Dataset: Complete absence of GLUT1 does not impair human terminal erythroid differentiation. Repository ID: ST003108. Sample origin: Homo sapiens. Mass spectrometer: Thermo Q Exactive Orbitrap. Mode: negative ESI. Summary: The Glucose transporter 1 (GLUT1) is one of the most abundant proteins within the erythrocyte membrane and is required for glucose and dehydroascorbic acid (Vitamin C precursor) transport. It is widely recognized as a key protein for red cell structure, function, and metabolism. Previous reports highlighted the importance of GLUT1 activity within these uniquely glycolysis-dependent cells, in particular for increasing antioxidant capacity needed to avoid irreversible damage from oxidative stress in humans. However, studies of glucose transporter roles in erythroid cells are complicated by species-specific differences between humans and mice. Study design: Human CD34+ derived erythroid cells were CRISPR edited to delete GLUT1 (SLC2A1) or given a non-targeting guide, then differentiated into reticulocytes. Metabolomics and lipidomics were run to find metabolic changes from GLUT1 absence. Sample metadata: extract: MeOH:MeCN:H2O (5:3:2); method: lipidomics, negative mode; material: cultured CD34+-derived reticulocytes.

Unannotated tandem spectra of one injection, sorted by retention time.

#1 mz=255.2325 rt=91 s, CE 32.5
<peaks>
#1 mz = 140.891 i = 2
#2 mz = 255.233 i = 100
</peaks>

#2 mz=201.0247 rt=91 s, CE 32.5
<peaks>
#1 mz = 59.012 i = 100
#2 mz = 79.907 i = 2
#3 mz = 99.924 i = 8
#4 mz = 125.096 i = 2
#5 mz = 157.035 i = 10
#6 mz = 158.892 i = 7
#7 mz = 186.886 i = 2
#8 mz = 201.025 i = 16
</peaks>

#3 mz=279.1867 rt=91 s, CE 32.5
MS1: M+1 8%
<peaks>
#1 mz = 59.012 i = 29
#2 mz = 60.016 i = 7
#3 mz = 61.017 i = 8
#4 mz = 61.019 i = 1
#5 mz = 92.100 i = 1
#6 mz = 179.047 i = 1
#7 mz = 180.877 i = 1
#8 mz = 205.159 i = 2
#9 mz = 206.163 i = 2
#10 mz = 207.165 i = 7
#11 mz = 223.124 i = 1
#12 mz = 233.191 i = 1
#13 mz = 235.197 i = 6
#14 mz = 279.187 i = 100
</peaks>

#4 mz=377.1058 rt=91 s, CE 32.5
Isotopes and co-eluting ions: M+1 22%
<peaks>
#1 mz = 92.099 i = 5
#2 mz = 99.924 i = 29
#3 mz = 100.932 i = 25
#4 mz = 115.919 i = 61
#5 mz = 116.927 i = 69
#6 mz = 156.959 i = 4
#7 mz = 173.925 i = 3
#8 mz = 229.159 i = 6
#9 mz = 231.175 i = 100
#10 mz = 257.154 i = 12
#11 mz = 315.106 i = 19
#12 mz = 347.096 i = 4
#13 mz = 359.096 i = 69
#14 mz = 377.106 i = 28
</peaks>

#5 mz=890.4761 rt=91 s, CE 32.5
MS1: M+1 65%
<peaks>
#1 mz = 78.965 i = 8
#2 mz = 79.105 i = 7
#3 mz = 175.952 i = 31
#4 mz = 231.175 i = 19
#5 mz = 237.790 i = 8
#6 mz = 277.181 i = 24
#7 mz = 367.095 i = 10
#8 mz = 394.121 i = 15
#9 mz = 612.287 i = 100
</peaks>

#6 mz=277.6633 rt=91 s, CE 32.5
<peaks>
#1 mz = 59.012 i = 100
#2 mz = 92.103 i = 2
#3 mz = 205.159 i = 27
#4 mz = 221.117 i = 2
#5 mz = 233.191 i = 21
</peaks>

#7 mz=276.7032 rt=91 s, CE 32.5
<peaks>
#1 mz = 50.953 i = 84
#2 mz = 71.010 i = 99
#3 mz = 105.099 i = 91
#4 mz = 180.114 i = 100
#5 mz = 271.270 i = 95
</peaks>

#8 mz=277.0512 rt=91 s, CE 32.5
<peaks>
#1 mz = 59.012 i = 100
#2 mz = 205.159 i = 25
#3 mz = 233.191 i = 20
</peaks>

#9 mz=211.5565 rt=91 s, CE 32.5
<peaks>
#1 mz = 85.014 i = 5
#2 mz = 92.103 i = 6
#3 mz = 109.065 i = 19
#4 mz = 111.080 i = 20
#5 mz = 154.062 i = 65
#6 mz = 167.143 i = 100
</peaks>

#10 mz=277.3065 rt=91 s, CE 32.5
<peaks>
#1 mz = 59.012 i = 100
#2 mz = 205.159 i = 29
#3 mz = 233.191 i = 20
</peaks>

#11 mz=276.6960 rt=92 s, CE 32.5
<peaks>
#1 mz = 51.358 i = 58
#2 mz = 89.438 i = 66
#3 mz = 92.100 i = 100
#4 mz = 105.767 i = 60
#5 mz = 162.492 i = 63
#6 mz = 165.737 i = 67
#7 mz = 179.264 i = 63
</peaks>

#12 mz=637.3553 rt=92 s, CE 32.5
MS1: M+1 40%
<peaks>
#1 mz = 66.946 i = 39
#2 mz = 92.103 i = 38
#3 mz = 277.181 i = 83
#4 mz = 389.012 i = 40
#5 mz = 637.361 i = 100
</peaks>

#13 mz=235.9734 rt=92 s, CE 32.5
<peaks>
#1 mz = 59.012 i = 100
#2 mz = 191.983 i = 6
#3 mz = 208.950 i = 3
</peaks>

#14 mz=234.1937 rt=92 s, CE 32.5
<peaks>
#1 mz = 72.014 i = 6
#2 mz = 75.879 i = 6
#3 mz = 148.953 i = 8
#4 mz = 185.060 i = 8
#5 mz = 208.897 i = 7
#6 mz = 234.194 i = 100
</peaks>

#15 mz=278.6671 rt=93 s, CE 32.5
<peaks>
#1 mz = 59.012 i = 100
#2 mz = 60.016 i = 15
#3 mz = 103.109 i = 6
#4 mz = 205.159 i = 10
#5 mz = 206.162 i = 31
#6 mz = 234.194 i = 16
</peaks>

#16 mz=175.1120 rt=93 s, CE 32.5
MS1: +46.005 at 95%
<peaks>
#1 mz = 59.013 i = 22
#2 mz = 112.104 i = 18
#3 mz = 175.111 i = 100
</peaks>

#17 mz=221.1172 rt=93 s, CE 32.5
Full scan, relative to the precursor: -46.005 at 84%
<peaks>
#1 mz = 50.967 i = 25
#2 mz = 59.012 i = 100
#3 mz = 64.919 i = 24
#4 mz = 83.115 i = 23
#5 mz = 92.100 i = 44
#6 mz = 103.887 i = 25
#7 mz = 122.925 i = 27
#8 mz = 221.118 i = 67
</peaks>

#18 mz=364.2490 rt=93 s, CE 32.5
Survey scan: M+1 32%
<peaks>
#1 mz = 59.012 i = 100
#2 mz = 92.100 i = 9
#3 mz = 104.070 i = 7
#4 mz = 130.948 i = 6
#5 mz = 146.081 i = 11
#6 mz = 321.660 i = 7
#7 mz = 364.249 i = 75
</peaks>

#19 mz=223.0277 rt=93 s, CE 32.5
<peaks>
#1 mz = 74.989 i = 4
#2 mz = 76.909 i = 2
#3 mz = 83.880 i = 2
#4 mz = 92.102 i = 4
#5 mz = 107.954 i = 3
#6 mz = 149.009 i = 4
#7 mz = 153.982 i = 3
#8 mz = 166.062 i = 3
#9 mz = 223.028 i = 100
</peaks>

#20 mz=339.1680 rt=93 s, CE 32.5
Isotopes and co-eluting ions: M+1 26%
<peaks>
#1 mz = 54.450 i = 24
#2 mz = 56.243 i = 19
#3 mz = 61.987 i = 100
#4 mz = 72.105 i = 23
#5 mz = 92.102 i = 27
#6 mz = 106.616 i = 21
#7 mz = 117.166 i = 23
</peaks>

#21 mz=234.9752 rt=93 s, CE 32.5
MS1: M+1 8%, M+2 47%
<peaks>
#1 mz = 59.012 i = 100
#2 mz = 131.971 i = 2
#3 mz = 148.938 i = 3
#4 mz = 207.952 i = 6
</peaks>

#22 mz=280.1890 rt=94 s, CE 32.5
<peaks>
#1 mz = 59.012 i = 21
#2 mz = 92.099 i = 20
#3 mz = 226.079 i = 13
#4 mz = 280.190 i = 100
</peaks>

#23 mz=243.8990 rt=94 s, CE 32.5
<peaks>
#1 mz = 55.897 i = 2
#2 mz = 61.987 i = 100
#3 mz = 115.919 i = 5
#4 mz = 163.987 i = 3
#5 mz = 197.906 i = 31
#6 mz = 243.898 i = 13
</peaks>

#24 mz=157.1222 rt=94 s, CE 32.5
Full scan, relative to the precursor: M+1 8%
<peaks>
#1 mz = 59.012 i = 16
#2 mz = 63.977 i = 1
#3 mz = 72.946 i = 1
#4 mz = 85.064 i = 1
#5 mz = 98.938 i = 3
#6 mz = 111.064 i = 1
#7 mz = 113.096 i = 3
#8 mz = 113.925 i = 10
#9 mz = 114.933 i = 2
#10 mz = 157.122 i = 100
</peaks>

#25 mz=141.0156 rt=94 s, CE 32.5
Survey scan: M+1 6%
<peaks>
#1 mz = 59.012 i = 100
</peaks>

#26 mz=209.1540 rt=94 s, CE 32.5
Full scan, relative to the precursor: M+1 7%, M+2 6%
<peaks>
#1 mz = 59.012 i = 1
#2 mz = 78.024 i = 1
#3 mz = 80.050 i = 1
#4 mz = 142.831 i = 1
#5 mz = 154.159 i = 1
#6 mz = 176.858 i = 1
#7 mz = 209.154 i = 100
</peaks>

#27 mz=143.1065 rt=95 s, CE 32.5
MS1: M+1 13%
<peaks>
#1 mz = 53.010 i = 1
#2 mz = 59.012 i = 4
#3 mz = 73.995 i = 2
#4 mz = 75.058 i = 1
#5 mz = 83.049 i = 2
#6 mz = 85.003 i = 19
#7 mz = 96.929 i = 1
#8 mz = 97.064 i = 3
#9 mz = 99.080 i = 4
#10 mz = 99.925 i = 1
#11 mz = 115.919 i = 5
#12 mz = 125.034 i = 2
#13 mz = 125.059 i = 3
#14 mz = 143.106 i = 100
</peaks>

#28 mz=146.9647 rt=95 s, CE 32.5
<peaks>
#1 mz = 61.987 i = 100
</peaks>

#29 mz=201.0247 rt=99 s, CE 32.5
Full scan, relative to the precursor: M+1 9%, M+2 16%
<peaks>
#1 mz = 59.012 i = 100
#2 mz = 99.924 i = 3
#3 mz = 157.035 i = 10
#4 mz = 159.014 i = 3
#5 mz = 201.025 i = 16
</peaks>

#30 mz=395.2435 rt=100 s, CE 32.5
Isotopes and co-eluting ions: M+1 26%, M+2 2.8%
<peaks>
#1 mz = 59.012 i = 100
#2 mz = 135.065 i = 16
#3 mz = 137.880 i = 3
#4 mz = 177.076 i = 10
#5 mz = 186.894 i = 4
#6 mz = 277.181 i = 38
#7 mz = 395.244 i = 37
</peaks>
